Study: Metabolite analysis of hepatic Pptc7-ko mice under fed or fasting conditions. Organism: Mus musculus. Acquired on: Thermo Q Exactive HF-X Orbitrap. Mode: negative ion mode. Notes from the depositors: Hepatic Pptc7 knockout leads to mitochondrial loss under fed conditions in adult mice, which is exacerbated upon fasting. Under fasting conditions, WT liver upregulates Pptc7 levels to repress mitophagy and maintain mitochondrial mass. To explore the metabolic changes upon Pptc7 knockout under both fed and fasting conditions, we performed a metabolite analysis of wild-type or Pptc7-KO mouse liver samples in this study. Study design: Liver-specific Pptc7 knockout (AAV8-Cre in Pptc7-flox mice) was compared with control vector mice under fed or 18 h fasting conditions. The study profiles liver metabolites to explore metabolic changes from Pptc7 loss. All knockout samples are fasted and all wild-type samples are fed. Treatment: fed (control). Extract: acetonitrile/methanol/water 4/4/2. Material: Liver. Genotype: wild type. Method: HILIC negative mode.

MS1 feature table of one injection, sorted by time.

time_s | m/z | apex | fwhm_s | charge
30 | 290.288 | 1.5e6 | 3 | -
30 | 467.214 | 1.4e6 | 2 | -
30 | 509.258 | 1.3e6 | 8 | -
30 | 551.269 | 1.2e6 | 4 | -
30 | 555.300 | 1.0e6 | 3 | -
30 | 523.274 | 9.7e5 | 7 | -
30 | 512.785 | 8.4e5 | 5 | -
30 | 252.037 | 5.9e6 | 3 | -
30 | 317.249 | 4.6e6 | 2 | -
30 | 289.643 | 4.0e6 | 3 | -
30 | 187.007 | 4.0e6 | 3 | -
30 | 413.198 | 2.8e6 | 2 | -
30 | 293.954 | 2.5e6 | 3 | -
30 | 290.278 | 2.2e6 | 3 | -
30 | 491.196 | 1.6e6 | 2 | -
30 | 268.014 | 1.4e6 | 4 | -
30 | 183.004 | 1.2e6 | 3 | -
30 | 167.037 | 1.1e6 | 5 | -
30 | 129.055 | 8.6e5 | 12 | -
30 | 631.489 | 7.8e5 | 4 | -
31 | 428.248 | 5.5e6 | 3 | -
31 | 268.032 | 5.4e6 | 4 | -
31 | 462.269 | 5.3e6 | 2 | -
31 | 414.232 | 2.6e6 | 2 | -
31 | 606.384 | 2.0e6 | 2 | -
31 | 393.065 | 1.8e6 | 6 | -
31 | 268.065 | 1.7e6 | 3 | -
31 | 301.552 | 1.4e6 | 3 | -
31 | 339.182 | 1.2e6 | 3 | -
31 | 243.978 | 1.0e6 | 3 | -
31 | 458.237 | 5.7e6 | 2 | -
31 | 449.174 | 5.7e6 | 3 | -
31 | 658.517 | 5.2e6 | 2 | -
31 | 195.139 | 4.9e6 | 2 | -
31 | 657.507 | 4.3e6 | 2 | -
31 | 372.116 | 4.3e6 | 2 | -
31 | 613.338 | 4.1e6 | 2 | -
31 | 337.206 | 4.1e6 | 2 | -
31 | 382.207 | 2.9e6 | 2 | -
31 | 379.252 | 2.9e6 | 3 | -
31 | 228.000 | 2.7e6 | 4 | -
31 | 300.878 | 2.5e6 | 2 | -
31 | 522.327 | 2.0e6 | 3 | -
31 | 269.046 | 1.6e6 | 3 | -
31 | 416.284 | 1.3e6 | 3 | -
31 | 117.928 | 1.3e6 | 32 | -
31 | 529.319 | 1.3e6 | 3 | -
32 | 356.190 | 5.9e6 | 2 | -
32 | 363.252 | 5.8e6 | 2 | -
32 | 358.206 | 5.7e6 | 2 | -
32 | 269.249 | 5.3e6 | 3 | -
32 | 377.237 | 5.0e6 | 2 | -
32 | 289.180 | 4.4e6 | 4 | -
32 | 317.212 | 3.6e6 | 3 | -
32 | 274.275 | 3.3e6 | 3 | -
32 | 630.486 | 3.1e6 | 3 | -
32 | 222.093 | 2.9e6 | 3 | -
32 | 386.199 | 2.6e6 | 3 | -
32 | 328.159 | 2.2e6 | 2 | -
32 | 216.967 | 2.0e6 | 3 | -
32 | 525.253 | 1.8e6 | 5 | -
32 | 203.002 | 1.4e6 | 4 | -
32 | 79.956 | 1.2e6 | 6 | -
32 | 344.190 | 5.9e6 | 2 | -
32 | 398.201 | 5.9e6 | 2 | -
32 | 325.275 | 4.5e6 | 2 | -
32 | 241.217 | 4.3e6 | 2 | -
32 | 332.190 | 4.0e6 | 2 | -
32 | 321.244 | 3.4e6 | 2 | -
32 | 275.202 | 3.1e6 | 2 | -
32 | 315.197 | 2.7e6 | 4 | -
32 | 361.237 | 2.3e6 | 3 | -
32 | 374.939 | 2.1e6 | 4 | -
33 | 394.169 | 5.8e6 | 2 | -
33 | 199.170 | 4.9e6 | 2 | -
33 | 337.236 | 3.8e6 | 3 | -
33 | 508.310 | 2.9e6 | 2 | -
33 | 557.458 | 2.4e6 | 2 | -
33 | 319.228 | 2.0e6 | 3 | -
33 | 269.212 | 5.1e6 | 3 | -
33 | 273.692 | 4.8e6 | 3 | -
33 | 299.259 | 4.6e6 | 3 | -
33 | 405.230 | 3.7e6 | 3 | -
33 | 98.948 | 3.1e6 | 3 | -
33 | 93.034 | 1.4e6 | 3 | -
34 | 157.123 | 5.4e6 | 2 | -
34 | 271.228 | 4.0e6 | 3 | -
34 | 213.964 | 3.7e6 | 3 | -
34 | 121.029 | 2.7e6 | 5 | -
34 | 370.169 | 2.3e6 | 2 | -
34 | 208.973 | 1.4e6 | 5 | -
34 | 887.559 | 5.8e6 | 2 | -
34 | 212.006 | 3.3e6 | 3 | -
34 | 526.250 | 2.4e6 | 3 | -
35 | 371.208 | 5.4e6 | 2 | -
35 | 357.156 | 4.4e6 | 3 | -
35 | 594.273 | 2.3e6 | 7 | -
35 | 530.279 | 2.3e6 | 7 | -
35 | 647.344 | 1.8e6 | 6 | -
35 | 128.034 | 1.7e6 | 3 | -
35 | 411.128 | 1.2e6 | 3 | -
35 | 513.673 | 1.1e6 | 2 | -
35 | 101.060 | 7.5e5 | 3 | -
36 | 200.129 | 1.7e6 | 3 | -
36 | 91.029 | 9.2e5 | 2 | -
37 | 217.003 | 2.5e6 | 4 | -
37 | 73.028 | 1.9e6 | 6 | -
37 | 113.008 | 1.4e6 | 4 | -
37 | 132.867 | 1.1e6 | 4 | -
37 | 201.025 | 7.4e5 | 3 | -
37 | 488.238 | 5.8e6 | 4 | -
37 | 123.901 | 2.4e6 | 11 | -
37 | 134.894 | 2.3e6 | 3 | -
37 | 130.943 | 2.3e6 | 2 | -
37 | 235.973 | 2.2e6 | 4 | -
37 | 612.261 | 1.2e6 | 6 | -
37 | 136.891 | 9.3e5 | 2 | -
37 | 125.899 | 8.1e5 | 4 | -
37 | 161.913 | 6.7e5 | 9 | -
37 | 134.864 | 6.4e5 | 6 | -
38 | 156.990 | 4.2e6 | 4 | -
38 | 223.020 | 3.4e6 | 5 | -
38 | 124.001 | 3.0e6 | 6 | -
38 | 599.263 | 2.4e6 | 5 | 1
38 | 678.292 | 2.2e6 | 3 | 1
38 | 127.000 | 8.5e5 | 4 | -
38 | 116.928 | 3.9e6 | 2 | -
38 | 337.236 | 1.7e6 | 8 | -
38 | 108.995 | 1.2e6 | 5 | -
38 | 305.023 | 1.1e6 | 5 | -
38 | 517.160 | 7.5e5 | 3 | -
38 | 511.433 | 7.3e5 | 4 | -
38 | 132.923 | 6.5e5 | 9 | -
39 | 169.017 | 5.0e6 | 6 | -
39 | 109.029 | 3.7e6 | 3 | -
39 | 112.962 | 3.7e6 | 7 | -
39 | 333.111 | 7.5e5 | 4 | -
39 | 513.526 | 2.5e6 | 3 | -
39 | 138.952 | 1.6e6 | 4 | -
39 | 514.065 | 1.1e6 | 3 | -
39 | 365.234 | 8.4e5 | 9 | -
39 | 832.512 | 6.9e5 | 6 | -
40 | 788.524 | 5.5e6 | 7 | 1
40 | 82.953 | 4.9e6 | 5 | -
40 | 790.540 | 4.6e6 | 6 | 1
40 | 714.509 | 3.3e6 | 8 | 1
40 | 810.531 | 3.2e6 | 4 | 1
40 | 806.499 | 2.9e6 | 4 | 1
40 | 736.492 | 2.8e6 | 7 | 1
40 | 760.493 | 2.0e6 | 8 | 1
40 | 620.292 | 2.0e6 | 4 | -
40 | 599.320 | 1.8e6 | 6 | -
40 | 437.241 | 1.8e6 | 6 | 1
40 | 742.539 | 1.7e6 | 5 | 1
40 | 186.973 | 1.7e6 | 5 | -
40 | 844.512 | 1.6e6 | 6 | 1
40 | 833.518 | 1.5e6 | 5 | -
40 | 858.523 | 1.3e6 | 4 | -
40 | 859.532 | 1.3e6 | 4 | 1
40 | 883.535 | 1.2e6 | 4 | -
40 | 358.963 | 1.2e6 | 4 | -
40 | 236.132 | 9.8e5 | 6 | -
40 | 723.481 | 8.6e5 | 7 | 2
40 | 712.493 | 8.4e5 | 7 | -
40 | 783.502 | 8.1e5 | 5 | -
40 | 571.289 | 7.7e5 | 6 | -
40 | 318.011 | 7.5e5 | 6 | -
40 | 856.511 | 7.4e5 | 8 | -
40 | 515.057 | 7.2e5 | 4 | -
40 | 85.003 | 1.8e6 | 8 | -
40 | 101.001 | 1.3e6 | 8 | -
40 | 351.221 | 1.2e6 | 15 | -
40 | 286.951 | 7.4e5 | 7 | -
41 | 246.940 | 1.8e6 | 6 | -
41 | 432.221 | 1.5e6 | 4 | 1
41 | 363.018 | 1.9e6 | 4 | -
41 | 172.940 | 1.5e6 | 4 | -
41 | 112.692 | 1.1e6 | 4 | -
41 | 299.259 | 1.0e6 | 6 | -
41 | 113.279 | 9.1e5 | 5 | -
41 | 273.690 | 8.2e5 | 4 | -
41 | 274.276 | 7.4e5 | 4 | -
42 | 520.910 | 1.0e6 | 9 | -
42 | 400.217 | 9.2e5 | 5 | -
42 | 131.943 | 8.7e5 | 10 | -
42 | 295.228 | 7.9e5 | 5 | -
42 | 264.934 | 6.4e5 | 6 | -
42 | 157.123 | 1.6e6 | 4 | -
42 | 115.920 | 1.4e6 | 10 | -
42 | 112.690 | 1.3e6 | 7 | -
42 | 103.976 | 7.3e5 | 6 | -
43 | 333.008 | 3.4e6 | 4 | -
43 | 627.500 | 1.7e6 | 3 | 1
43 | 241.087 | 9.8e5 | 4 | -
43 | 101.933 | 9.0e5 | 9 | -
43 | 112.627 | 8.5e5 | 5 | -
43 | 140.986 | 7.4e5 | 10 | -
43 | 135.970 | 3.5e6 | 44 | -
43 | 271.228 | 1.6e6 | 5 | 1
43 | 406.022 | 1.3e6 | 4 | -
